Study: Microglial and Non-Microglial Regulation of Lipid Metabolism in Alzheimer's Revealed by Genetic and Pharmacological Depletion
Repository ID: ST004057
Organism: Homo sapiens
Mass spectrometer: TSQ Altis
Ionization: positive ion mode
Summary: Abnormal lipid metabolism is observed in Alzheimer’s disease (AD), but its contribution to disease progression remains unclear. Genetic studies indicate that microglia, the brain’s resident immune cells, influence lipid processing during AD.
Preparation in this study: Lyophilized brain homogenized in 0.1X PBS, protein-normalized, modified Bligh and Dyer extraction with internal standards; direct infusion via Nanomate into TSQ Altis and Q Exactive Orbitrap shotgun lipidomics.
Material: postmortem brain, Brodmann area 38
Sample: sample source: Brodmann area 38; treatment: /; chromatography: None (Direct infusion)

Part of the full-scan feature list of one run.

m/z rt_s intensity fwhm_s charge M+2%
574.5 12 6.9e5 2 - -
596.1 13 8.1e5 6 - -
556.6 14 4.6e5 14 - -
292.1 14 7.5e5 3 - -
460.2 14 6.2e5 3 - -
461.2 14 4.1e5 4 - -
498.5 14 2.7e5 7 - -
526.7 14 2.0e5 6 - -
457.1 15 1.7e6 3 1 -
418.2 15 1.4e6 3 - -
417.2 15 1.1e6 3 - -
435.2 15 9.5e5 3 - -
419.2 15 9.2e5 3 - -
572.3 15 8.7e5 7 - -
401.2 15 7.2e5 3 - -
584.0 15 6.6e5 8 - -
500.3 15 6.4e5 4 - -
402.3 15 4.7e5 3 - -
466.2 15 2.5e5 3 - -
562.1 16 1.1e6 6 - -
407.2 16 9.2e5 3 - -
408.2 16 7.1e5 3 - -
316.2 16 6.8e5 3 - -
584.9 16 6.0e5 18 - -
578.9 16 4.5e5 9 - -
454.1 16 3.8e5 3 - -
592.9 18 7.4e5 5 - -
586.5 18 7.2e5 27 - -
572.0 18 5.5e5 4 - -
557.7 18 3.1e5 29 - -
484.7 18 1.2e5 7 - -
312.2 19 1.1e6 3 - -
313.1 19 1.0e6 3 - -
454.2 19 4.4e5 3 - -
430.2 19 3.9e5 3 - -
546.3 22 1.2e6 5 - -
391.2 22 9.4e5 3 - -
390.2 22 4.5e5 3 - -
555.7 22 2.8e5 6 - -
335.1 23 3.5e6 3 1 -
333.2 23 2.3e6 5 - -
493.3 23 1.4e6 6 1 -
576.3 23 1.1e6 7 - -
334.2 23 1.0e6 3 - -
597.2 23 9.1e5 14 - -
403.0 23 1.4e5 7 - -
348.2 24 1.5e6 5 - -
469.2 24 1.4e6 3 1 -
553.3 24 7.2e5 6 - -
577.1 24 6.8e5 19 - -
531.2 24 6.7e5 5 - -
564.9 24 4.2e5 10 - -
542.8 24 3.4e5 6 - -
554.9 24 2.8e5 14 - -
214.1 25 1.3e6 6 - -
483.2 25 1.2e6 3 1 -
359.2 25 1.2e6 3 - -
421.2 25 1.1e6 5 - -
482.3 25 9.5e5 2 - -
530.3 25 6.6e5 5 - -
294.1 25 5.7e5 3 - -
500.3 25 5.4e5 6 - -
485.2 25 5.3e5 5 - -
236.1 25 4.5e5 4 - -
420.2 25 3.7e5 5 - -
465.2 25 3.2e5 3 - -
436.3 25 2.1e5 4 - -
549.9 25 2.1e5 13 - -
481.2 26 1.3e6 3 - -
228.0 26 1.2e6 4 - -
480.3 26 6.4e5 3 - -
524.3 26 5.3e5 6 - -
352.2 26 5.1e5 4 - -
574.7 26 5.1e5 10 - -
503.2 26 5.1e5 6 - -
586.0 26 4.8e5 9 - -
201.1 26 1.7e6 3 1 -
592.5 26 7.6e5 12 - -
570.8 27 3.4e5 8 - -
564.3 29 1.2e6 3 - -
580.4 29 9.0e5 5 - -
569.3 29 7.2e5 15 - -
509.2 29 5.9e5 3 - -
583.7 29 4.0e5 6 - -
510.3 29 3.8e5 4 - -
589.5 30 1.5e6 4 - -
524.3 30 1.4e6 3 - -
523.3 30 1.3e6 3 - -
525.3 30 1.2e6 3 1 -
479.1 30 1.1e6 3 - -
538.4 30 8.4e5 3 - -
383.2 30 7.3e5 3 - -
382.2 30 7.0e5 3 - -
528.3 30 6.9e5 4 - -
529.3 30 6.5e5 3 - -
579.7 30 6.1e5 14 - -
478.2 30 5.9e5 3 - -
531.3 30 5.7e5 3 - -
527.3 30 5.0e5 3 - -
496.3 30 4.8e5 3 - -
534.3 30 4.7e5 5 - -
540.3 30 3.9e5 3 - -
490.2 30 3.5e5 3 - -
515.2 30 3.4e5 4 - -
557.0 30 3.1e5 7 - -
236.0 30 4.9e5 3 - -
326.3 31 2.1e6 3 - -
328.2 31 1.3e6 3 - -
334.2 31 3.9e5 3 - -
330.2 31 3.9e5 3 - -
488.3 33 1.5e6 3 1 25
537.3 33 1.3e6 8 - -
560.3 33 1.1e6 10 - -
405.2 33 1.1e6 7 - -
448.2 33 1.1e6 3 - -
594.0 33 1.0e6 15 - -
536.3 33 8.5e5 5 - -
403.2 33 8.1e5 4 - -
404.2 33 6.5e5 8 - -
487.3 33 5.4e5 8 - -
535.4 33 4.9e5 8 - -
402.2 33 3.4e5 9 - -
407.2 33 3.4e5 14 - -
529.0 33 3.3e5 4 - -
474.9 33 1.8e5 6 - -
433.1 34 2.1e6 6 - -
434.2 34 2.1e6 3 1 13
465.2 34 2.1e6 3 1 -
247.1 34 1.4e6 6 - -
369.3 34 1.3e6 7 - -
591.4 34 1.1e6 14 - -
588.1 34 1.0e6 8 - -
554.4 34 1.0e6 4 - -
577.5 34 9.7e5 3 - -
439.2 34 9.3e5 11 - -
546.3 34 8.8e5 6 - -
457.2 34 8.7e5 6 - -
555.3 34 8.6e5 2 - -
438.2 34 8.0e5 6 - -
563.0 34 7.7e5 6 - -
310.1 34 7.4e5 3 - -
443.2 34 7.3e5 5 - -
517.3 34 7.3e5 5 - -
370.2 34 6.7e5 3 - -
571.4 34 6.7e5 9 - -
397.2 34 6.6e5 8 1 -
432.3 34 6.6e5 3 - -
248.1 34 5.8e5 5 - -
441.2 34 5.8e5 9 - -
586.2 34 5.6e5 17 - -
584.8 34 5.6e5 10 - -
588.7 34 5.5e5 17 - -
468.1 34 5.3e5 9 - -
496.3 34 5.0e5 6 - -
558.3 34 4.9e5 12 - -
442.2 34 4.8e5 3 - -
463.3 34 4.1e5 11 - -
473.3 34 3.5e5 9 - -
491.3 34 2.8e5 9 - -
447.2 34 2.7e5 10 - -
519.3 34 1.8e6 3 1 -
339.1 34 1.8e6 6 - -
597.4 34 1.7e6 6 1 -
518.3 34 1.7e6 3 - -
206.0 34 1.2e6 8 - -
371.2 34 1.1e6 3 - -
539.2 34 1.0e6 5 - -
583.3 34 9.2e5 8 1 -
372.2 34 9.0e5 6 - -
592.2 34 8.5e5 18 - -
340.2 34 7.7e5 6 - -
343.1 34 7.6e5 6 - -
545.3 34 7.5e5 7 - -
232.0 34 7.0e5 6 - -
572.4 34 6.6e5 9 - -
375.2 34 6.4e5 7 - -
480.2 34 6.0e5 4 - -
543.3 34 5.1e5 7 - -
373.1 34 4.6e5 6 - -
444.3 34 4.2e5 6 - -
364.2 34 3.6e5 13 - -
429.2 34 3.6e5 11 - -
424.2 34 3.5e5 10 - -
527.3 34 3.5e5 7 - -
287.1 35 2.6e6 4 1 -
244.0 35 1.8e6 6 - -
377.2 35 1.3e6 4 1 -
394.2 35 9.5e5 7 - -
214.1 35 9.3e5 7 - -
521.3 35 8.4e5 7 - -
376.2 35 8.3e5 5 - -
522.3 35 7.1e5 6 - -
524.3 35 5.2e5 7 - -
484.2 35 4.7e5 6 - -
290.1 35 4.4e5 6 - -
528.3 35 4.4e5 7 - -
483.3 35 4.3e5 8 - -
428.2 35 3.1e5 11 - -
292.1 35 2.9e5 5 - -
276.1 35 2.6e5 6 - -
514.8 35 8.0e4 10 - -
449.2 36 2.4e6 3 - -
451.2 36 1.6e6 3 1 -
450.3 36 1.5e6 3 - -
559.4 36 1.1e6 6 - -
532.3 36 8.4e5 7 - -
453.2 36 8.1e5 9 1 -
495.3 36 6.4e5 7 - -
523.3 36 5.4e5 7 - -
593.6 36 5.1e5 14 - -
418.2 36 5.1e5 3 - -
464.2 36 4.9e5 6 - -
417.2 36 4.3e5 7 - -
511.3 36 4.3e5 6 1 -
542.8 36 3.6e5 6 - -
510.3 36 3.1e5 8 - -
514.2 36 2.0e5 7 - -
333.2 37 2.5e6 6 - -
551.4 37 2.0e6 6 1 -
255.1 37 1.8e6 6 - -
409.2 37 1.7e6 3 1 -
550.4 37 1.5e6 3 - -
254.1 37 1.0e6 6 - -
549.2 37 1.0e6 4 - -
260.0 37 9.4e5 6 - -
503.3 37 8.4e5 3 - -
566.3 37 8.4e5 9 - -
561.4 37 8.2e5 6 - -
553.3 37 8.2e5 6 - -
504.2 37 7.5e5 3 - -
445.2 37 6.7e5 7 1 -
586.9 37 6.6e5 16 - -
408.2 37 6.4e5 3 - -
419.2 37 6.2e5 7 - -
391.2 37 6.2e5 9 - -
256.1 37 5.8e5 3 - -
558.9 37 5.0e5 6 - -
505.3 37 4.8e5 3 - -
545.0 37 4.5e5 6 - -
556.2 37 4.3e5 12 - -
572.9 37 3.8e5 11 - -
570.2 37 3.7e5 26 - -
416.2 37 3.6e5 11 - -
415.2 37 3.4e5 10 - -
549.7 37 3.2e5 4 - -
414.2 37 3.2e5 7 - -
353.1 38 2.3e6 3 1 -
395.2 38 1.4e6 6 1 -
315.1 38 1.2e6 3 1 -
548.3 38 1.0e6 3 - -
497.3 38 5.1e5 7 - -
423.2 38 4.7e5 5 - -
477.3 38 4.6e5 6 - -
498.3 38 3.8e5 3 - -
356.2 38 3.5e5 7 - -
314.2 38 3.4e5 6 - -
476.2 38 3.2e5 5 - -
499.2 38 3.1e5 8 - -
506.3 38 2.7e5 10 - -
430.2 38 2.4e5 9 - -
401.2 38 2.1e5 10 - -
565.3 38 1.1e6 5 - -
509.3 38 1.1e6 3 - -
422.2 38 5.1e5 4 - -
579.0 38 4.7e5 14 - -
482.2 38 4.5e5 9 - -
478.3 38 4.2e5 6 - -
583.6 38 4.2e5 7 - -
461.2 38 3.7e5 8 - -
486.3 38 3.7e5 8 - -
572.0 38 3.5e5 10 - -
511.8 38 2.5e5 6 - -
462.6 38 9.1e4 7 - -
421.2 39 8.7e5 10 - -
420.2 39 5.0e5 6 - -
589.8 39 5.0e5 7 - -
582.0 39 4.7e5 18 - -
576.9 39 4.3e5 10 - -
392.2 39 3.8e5 9 - -
596.1 40 6.8e5 6 - -
575.9 40 3.7e5 19 - -
560.9 40 2.5e5 5 - -
565.7 41 3.2e5 10 - -
558.6 42 2.3e5 9 - -
492.0 42 4.3e4 10 - -
547.5 44 2.5e5 9 - -
591.8 45 3.2e5 7 - -
498.8 46 6.8e4 7 - -
574.0 47 2.2e5 5 - -
584.0 48 2.6e5 5 - -
513.5 49 1.3e5 6 - -
571.0 50 2.3e5 6 - -
515.6 50 5.2e4 5 - -
357.5 50 4.1e4 7 - -
531.7 51 1.3e5 12 - -
551.7 53 2.5e5 7 - -
528.5 53 1.3e5 6 - -
506.4 54 1.3e5 8 - -
516.8 55 8.7e4 5 - -
567.9 56 1.6e5 6 - -
